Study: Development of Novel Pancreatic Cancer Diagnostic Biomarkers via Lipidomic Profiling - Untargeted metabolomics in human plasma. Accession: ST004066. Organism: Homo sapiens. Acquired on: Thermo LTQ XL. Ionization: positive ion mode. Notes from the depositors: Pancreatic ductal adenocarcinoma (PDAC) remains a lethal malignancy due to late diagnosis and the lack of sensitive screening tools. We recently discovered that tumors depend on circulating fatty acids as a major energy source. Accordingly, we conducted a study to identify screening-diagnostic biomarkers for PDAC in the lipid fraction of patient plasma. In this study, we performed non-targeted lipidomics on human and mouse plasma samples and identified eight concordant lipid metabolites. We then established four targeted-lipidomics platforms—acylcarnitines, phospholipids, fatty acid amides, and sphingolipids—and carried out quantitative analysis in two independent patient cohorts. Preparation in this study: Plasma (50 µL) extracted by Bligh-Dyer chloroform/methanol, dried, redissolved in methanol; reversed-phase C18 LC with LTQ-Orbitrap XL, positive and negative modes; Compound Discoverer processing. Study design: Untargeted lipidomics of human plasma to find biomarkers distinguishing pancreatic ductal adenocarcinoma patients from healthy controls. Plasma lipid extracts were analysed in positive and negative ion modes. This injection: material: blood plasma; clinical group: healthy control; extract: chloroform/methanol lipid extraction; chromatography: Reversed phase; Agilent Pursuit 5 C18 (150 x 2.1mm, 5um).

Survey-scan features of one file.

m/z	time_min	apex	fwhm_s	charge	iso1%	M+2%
214.252	3.95	1.1e6	8	-	-	-
546.354	3.97	7.5e5	2	-	-	-
518.320	4.01	1.4e6	12	-	-	-
496.338	4.02	2.6e7	6	1	27	4
522.353	4.12	9.3e6	5	1	27	-
544.336	4.12	8.9e5	3	-	-	-
230.247	4.16	5.0e6	16	-	-	-
205.085	4.16	1.5e6	65	-	-	-
343.319	4.19	2.8e6	13	-	-	-
316.320	4.19	2.6e6	9	-	-	-
398.325	4.19	1.8e6	11	-	-	-
280.161	4.19	1.4e6	55	-	-	-
318.314	4.19	1.3e6	8	-	-	-
326.312	4.19	1.0e6	6	-	-	-
279.158	4.23	8.4e6	66	-	-	-
256.262	4.23	4.4e6	4	-	-	-
325.309	4.23	4.2e6	13	-	-	-
301.140	4.23	3.6e6	30	-	-	-
365.301	4.28	2.6e6	9	-	-	-
304.260	4.30	1.9e6	2	-	-	-
282.278	4.31	3.6e6	4	-	-	-
270.278	4.32	1.1e6	2	-	-	-
228.231	4.33	5.0e6	4	-	-	-
346.273	4.34	2.3e6	4	-	-	-
353.265	4.34	1.6e6	5	-	-	-
351.228	4.34	1.4e6	3	-	-	-
283.273	4.41	4.4e6	3	-	-	-
337.281	4.41	1.7e6	2	-	-	-
379.280	4.41	1.6e6	2	-	-	-
374.325	4.41	8.7e5	2	-	-	-
546.351	4.44	7.3e6	3	1	27	-
524.368	4.45	1.4e7	4	1	29	-
199.168	4.45	6.4e5	5	-	-	-
298.309	4.51	6.0e6	3	1	20	-
143.067	4.51	9.1e5	16	-	-	-
281.171	4.55	6.8e5	4	-	-	-
242.247	4.56	1.1e6	2	-	-	-
270.278	4.57	6.2e6	4	1	18	-
324.325	4.60	8.0e5	2	-	-	-
325.309	4.65	8.9e5	2	-	-	-
413.265	4.66	8.0e6	8	1	24	-
306.276	4.66	1.6e6	2	-	-	-
284.294	4.67	7.5e6	3	1	18	-
149.023	4.68	2.2e6	8	-	-	-
391.283	4.69	3.5e7	7	1	26	3
473.316	4.72	2.5e6	3	-	-	-
310.309	4.73	8.7e6	3	1	24	-
371.315	4.73	4.7e6	5	-	-	-
332.291	4.73	3.4e6	2	-	-	-
381.296	4.75	1.7e6	3	-	-	-
424.341	4.76	3.3e6	11	-	-	-
312.325	4.77	4.2e6	4	-	-	-
298.309	4.78	2.8e6	3	-	-	-
256.262	4.79	2.4e7	4	1	18	-
121.085	4.79	1.4e6	81	-	-	-
122.125	4.79	9.8e5	78	-	-	-
143.067	4.80	8.5e5	5	-	-	-
301.140	4.81	2.5e6	8	-	-	-
336.325	4.85	1.6e6	4	-	-	-
311.304	4.87	6.1e6	4	1	19	-
312.324	4.87	1.5e6	4	-	-	-
199.169	4.90	4.4e5	7	-	-	-
104.114	4.90	4.4e5	5	-	-	-
209.051	4.95	3.6e5	3	-	-	-
326.340	4.98	1.2e7	4	1	23	-
324.325	4.99	6.9e5	3	-	-	-
280.262	5.01	7.4e5	2	-	-	-
280.174	5.02	1.1e6	2	-	-	-
270.278	5.03	2.1e6	4	-	-	-
298.309	5.05	1.0e7	4	1	21	-
320.291	5.05	1.1e6	3	-	-	-
352.356	5.07	1.3e6	4	-	-	-
280.161	5.07	1.1e6	6	-	-	-
143.067	5.07	8.5e5	10	-	-	-
244.262	5.07	5.6e5	17	-	-	-
281.171	5.07	5.2e5	5	-	-	-
312.325	5.08	8.6e5	4	-	-	-
338.341	5.16	3.3e7	5	1	24	-
435.358	5.16	1.4e7	5	1	28	-
360.322	5.16	8.7e6	5	1	21	-
675.674	5.16	2.2e6	5	1	48	-
457.340	5.16	2.1e6	6	-	-	-
323.234	5.19	1.2e6	4	-	-	-
340.356	5.26	6.6e6	4	1	23	-
391.283	5.27	1.4e6	8	-	-	-
205.085	5.28	1.3e6	37	-	-	-
284.294	5.29	2.8e7	4	1	20	-
366.321	5.30	1.3e6	4	-	-	-
149.023	5.30	8.3e5	31	-	-	-
407.384	5.31	2.2e6	12	-	-	-
280.161	5.31	1.1e6	36	-	-	-
298.309	5.36	9.3e5	4	-	-	-
340.320	5.39	5.6e5	6	-	-	-
372.292	5.45	4.4e5	5	-	-	-
209.051	5.47	4.1e5	9	-	-	-
157.083	5.48	3.6e5	3	-	-	-
143.067	5.53	1.2e6	52	-	-	-
281.171	5.53	8.9e5	34	-	-	-
301.140	5.54	4.0e6	35	1	17	-
400.341	5.54	2.1e6	20	-	-	-
